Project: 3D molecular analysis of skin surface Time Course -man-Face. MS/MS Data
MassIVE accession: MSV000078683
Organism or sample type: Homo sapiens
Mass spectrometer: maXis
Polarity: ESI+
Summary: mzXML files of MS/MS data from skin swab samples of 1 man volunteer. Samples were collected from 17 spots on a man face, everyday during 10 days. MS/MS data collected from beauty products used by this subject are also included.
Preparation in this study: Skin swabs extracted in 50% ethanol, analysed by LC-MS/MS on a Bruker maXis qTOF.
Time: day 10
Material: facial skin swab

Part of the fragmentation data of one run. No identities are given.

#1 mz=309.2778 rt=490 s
122.107 (40) 131.090 (53) 140.149 (36) 147.118 (40) 155.984 (35) 161.131 (46) 175.145 (33) 189.167 (41) 191.179 (36) 193.157 (29)
193.188 (33) 207.175 (44) 231.214 (31) 245.230 (46) 265.223 (28) 266.209 (40) 271.261 (100) 273.260 (37) 290.900 (27) 291.250 (28)
307.164 (38) 307.219 (40)

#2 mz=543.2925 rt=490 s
117.055 (37) 262.246 (41) 285.266 (49) 341.244 (37) 371.057 (52) 375.263 (37) 383.224 (56) 420.343 (42) 423.364 (37) 456.215 (45)
464.354 (44) 467.348 (47) 480.053 (37) 488.317 (47) 505.329 (65) 539.858 (53) 540.341 (43) 540.382 (53) 540.425 (55) 540.478 (67)
540.515 (42) 543.294 (100)

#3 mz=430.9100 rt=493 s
158.961 (29) 204.181 (37) 226.954 (100) 227.954 (54) 229.191 (13) 251.244 (36) 271.138 (4) 294.940 (14) 356.273 (42) 360.913 (37)
362.915 (39) 362.922 (28) 362.940 (29) 364.955 (37) 409.297 (28) 415.339 (28) 418.676 (33) 427.777 (49) 428.315 (36) 429.313 (33)
429.368 (27)

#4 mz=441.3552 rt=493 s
80.951 (3) 113.097 (2) 192.922 (3) 235.177 (1) 280.149 (3) 311.290 (5) 312.098 (3) 319.957 (3) 339.334 (5) 357.161 (5)
362.927 (4) 368.454 (4) 375.281 (4) 384.139 (1) 397.402 (2) 400.865 (4) 425.213 (4) 438.697 (3) 439.127 (4) 439.314 (3)
441.352 (100)

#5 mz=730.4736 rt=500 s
546.430 (16) 592.830 (14) 595.382 (13) 596.344 (12) 624.702 (15) 639.373 (16) 664.445 (17) 676.659 (15) 681.410 (20) 699.468 (13)
706.470 (17) 719.576 (17) 725.852 (14) 726.174 (13) 726.469 (13) 726.603 (14) 726.780 (15) 727.503 (86) 727.996 (73) 728.476 (21)
728.485 (17) 730.472 (100)

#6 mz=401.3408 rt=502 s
119.082 (15) 124.114 (20) 165.930 (2) 172.122 (9) 201.167 (9) 210.148 (5) 231.199 (8) 264.737 (12) 291.281 (14) 358.317 (13)
370.367 (17) 373.350 (11) 398.479 (8) 399.223 (16) 399.267 (14) 399.310 (11) 401.344 (100)

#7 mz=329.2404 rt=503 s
95.003 (11) 100.864 (3) 115.055 (8) 133.085 (10) 152.148 (6) 193.116 (1) 249.185 (7) 262.017 (10) 266.255 (5) 267.263 (9)
268.261 (7) 285.226 (9) 285.280 (5) 286.909 (3) 287.280 (6) 291.159 (7) 300.984 (10) 327.216 (20) 327.254 (8) 327.290 (7)
329.245 (100)

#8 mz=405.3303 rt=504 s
113.920 (14) 196.132 (18) 210.850 (12) 226.940 (22) 235.175 (28) 279.158 (20) 341.395 (18) 353.328 (18) 358.298 (15) 359.388 (21)
397.010 (18) 402.302 (19) 403.308 (24) 403.404 (44) 405.333 (100)

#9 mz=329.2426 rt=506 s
123.028 (2) 162.132 (13) 190.913 (20) 207.196 (15) 217.101 (10) 238.904 (13) 268.272 (11) 285.274 (15) 286.286 (14) 286.730 (5)
313.282 (17) 329.245 (100)

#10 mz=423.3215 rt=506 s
79.017 (15) 153.048 (30) 199.027 (12) 209.125 (13) 209.192 (17) 219.208 (16) 239.088 (14) 243.954 (12) 263.185 (15) 283.269 (16)
285.969 (12) 289.904 (14) 341.194 (27) 354.267 (12) 356.263 (13) 361.186 (12) 361.228 (12) 377.847 (15) 389.232 (11) 421.235 (11)
421.299 (15) 423.323 (100)

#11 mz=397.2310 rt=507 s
131.964 (35) 161.914 (24) 263.153 (22) 313.141 (32) 328.234 (24) 329.244 (100) 330.261 (37) 331.169 (21) 331.263 (30) 336.299 (22)
348.220 (24) 395.105 (32) 395.212 (29) 395.311 (78) 395.345 (28)

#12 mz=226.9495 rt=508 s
158.963 (100) 161.021 (37)

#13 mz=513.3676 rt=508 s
118.093 (54) 173.146 (40) 185.135 (47) 214.151 (48) 226.955 (53) 231.191 (50) 243.180 (39) 289.230 (41) 347.279 (53) 351.000 (42)
352.882 (40) 381.289 (51) 419.903 (40) 429.274 (39) 440.304 (48) 442.110 (45) 445.317 (40) 456.317 (47) 492.972 (44) 495.490 (41)
510.334 (39) 513.362 (100)

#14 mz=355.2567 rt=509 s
97.045 (13) 151.861 (11) 170.127 (9) 237.260 (7) 281.279 (11) 290.971 (8) 291.026 (9) 313.271 (13) 314.297 (4) 331.294 (9)
332.292 (10) 333.301 (9) 349.317 (6) 353.211 (3) 353.303 (9) 353.357 (11) 355.261 (100)

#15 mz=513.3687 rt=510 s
185.133 (78) 214.148 (44) 229.218 (35) 231.193 (35) 233.173 (39) 243.170 (61) 257.248 (70) 276.261 (38) 289.246 (37) 290.232 (35)
311.926 (37) 362.924 (43) 368.267 (36) 369.253 (38) 384.046 (36) 387.268 (36) 429.284 (61) 430.288 (36) 443.903 (37) 467.653 (39)
510.336 (40) 510.845 (100)

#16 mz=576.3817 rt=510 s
164.921 (9) 239.079 (11) 242.928 (10) 260.906 (12) 291.233 (8) 391.185 (9) 420.225 (8) 449.869 (11) 517.417 (8) 523.338 (8)
556.173 (11) 565.383 (9) 565.904 (12) 566.391 (8) 571.961 (10) 572.855 (12) 573.393 (8) 574.372 (13) 574.427 (13) 574.492 (8)
574.874 (10) 576.383 (100)

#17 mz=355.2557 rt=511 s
113.078 (42) 296.833 (30) 303.370 (39) 310.287 (44) 312.841 (31) 313.284 (46) 314.286 (25) 331.019 (33) 331.303 (59) 332.157 (41)
332.952 (17) 333.312 (29) 334.155 (21) 338.345 (30) 352.837 (9) 353.186 (35) 353.267 (40) 353.297 (26) 355.254 (100)

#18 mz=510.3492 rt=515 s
133.082 (30) 201.088 (37) 210.143 (35) 285.804 (34) 293.329 (20) 310.842 (24) 314.262 (26) 339.218 (27) 347.211 (24) 359.218 (22)
371.149 (27) 376.869 (30) 378.207 (4) 379.384 (24) 411.152 (21) 443.422 (22) 490.453 (20) 497.748 (12) 505.200 (20) 507.408 (18)
510.346 (100)

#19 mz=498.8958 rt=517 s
141.168 (15) 158.963 (17) 164.132 (16) 184.888 (12) 189.027 (13) 209.064 (12) 226.950 (100) 228.955 (11) 243.956 (14) 252.874 (13)
267.086 (13) 294.943 (12) 296.950 (13) 331.229 (12) 360.327 (30) 361.363 (14) 362.926 (39) 396.240 (12) 425.291 (14) 430.909 (19)
439.327 (14) 496.340 (12)

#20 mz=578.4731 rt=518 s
163.857 (19) 184.883 (19) 226.939 (13) 239.085 (22) 245.906 (14) 249.100 (16) 251.256 (18) 259.164 (21) 299.214 (28) 310.171 (21)
325.308 (19) 360.327 (26) 415.266 (31) 501.069 (35) 556.690 (26) 575.379 (18) 575.450 (14) 576.372 (32) 576.461 (24) 576.527 (15)
576.902 (25) 578.477 (100)

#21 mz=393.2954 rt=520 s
133.931 (18) 146.988 (2) 147.154 (19) 149.023 (100) 150.022 (22) 167.037 (17) 178.988 (16) 187.144 (13) 190.044 (11) 279.154 (17)
305.141 (22) 329.230 (22) 351.306 (14) 352.180 (16) 391.268 (16) 391.307 (18) 393.300 (98)

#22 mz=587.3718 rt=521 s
251.178 (12) 273.150 (12) 281.293 (11) 307.321 (13) 362.918 (11) 364.933 (12) 377.684 (15) 413.338 (12) 461.288 (10) 479.238 (13)
485.318 (10) 517.246 (10) 538.684 (10) 553.384 (100) 553.881 (83) 554.054 (10) 554.393 (21) 554.883 (19) 563.667 (13) 567.671 (13)
569.309 (12) 583.885 (13)

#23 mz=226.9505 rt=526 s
111.114 (10) 114.995 (41) 158.965 (100) 161.977 (47) 212.115 (25)

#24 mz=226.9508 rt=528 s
158.965 (100) 161.898 (17) 184.975 (11) 210.084 (30) 225.114 (31) 225.141 (25)

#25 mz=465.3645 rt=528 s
200.957 (18) 222.126 (14) 226.951 (14) 237.223 (20) 263.132 (14) 362.929 (15) 380.970 (13) 395.685 (11) 397.080 (10) 400.004 (12)
405.348 (16) 428.210 (15) 462.365 (14) 463.286 (26) 463.352 (58) 463.406 (10) 465.368 (100)

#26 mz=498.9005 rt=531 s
158.966 (12) 165.095 (17) 184.887 (19) 223.124 (11) 226.952 (100) 228.998 (11) 286.770 (8) 287.198 (11) 326.257 (13) 344.923 (8)
355.271 (10) 362.928 (57) 363.922 (11) 379.670 (10) 388.847 (11) 430.914 (12) 433.299 (10) 439.302 (8) 457.112 (13) 461.356 (10)
496.819 (11) 497.362 (9)

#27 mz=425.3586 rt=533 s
76.913 (6) 161.188 (3) 337.127 (10) 350.121 (2) 357.131 (8) 359.029 (10) 360.226 (8) 361.447 (4) 365.709 (7) 384.374 (8)
387.823 (6) 415.753 (9) 425.362 (100)

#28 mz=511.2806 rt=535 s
79.925 (6) 105.072 (8) 121.104 (4) 142.939 (100) 143.186 (8) 143.936 (5) 144.927 (7) 160.953 (6) 279.074 (7) 306.899 (6)
309.915 (4) 317.289 (5) 360.048 (6) 373.191 (6) 374.888 (6) 377.034 (6) 436.716 (6) 442.349 (8) 444.889 (7) 480.829 (4)
496.349 (6) 511.281 (46)

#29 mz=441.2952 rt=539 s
147.807 (42) 239.926 (36) 242.256 (24) 271.237 (32) 315.158 (41) 371.159 (48) 372.158 (34) 438.498 (27) 439.344 (20) 441.300 (100)

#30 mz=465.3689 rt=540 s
222.236 (5) 226.952 (5) 257.207 (3) 264.921 (6) 272.799 (5) 305.138 (7) 331.165 (5) 352.909 (4) 355.170 (6) 362.917 (4)
423.344 (5) 425.238 (4) 426.133 (5) 428.903 (6) 453.325 (3) 457.164 (3) 459.354 (4) 462.375 (3) 462.422 (6) 463.300 (5)
463.365 (11) 465.372 (100)
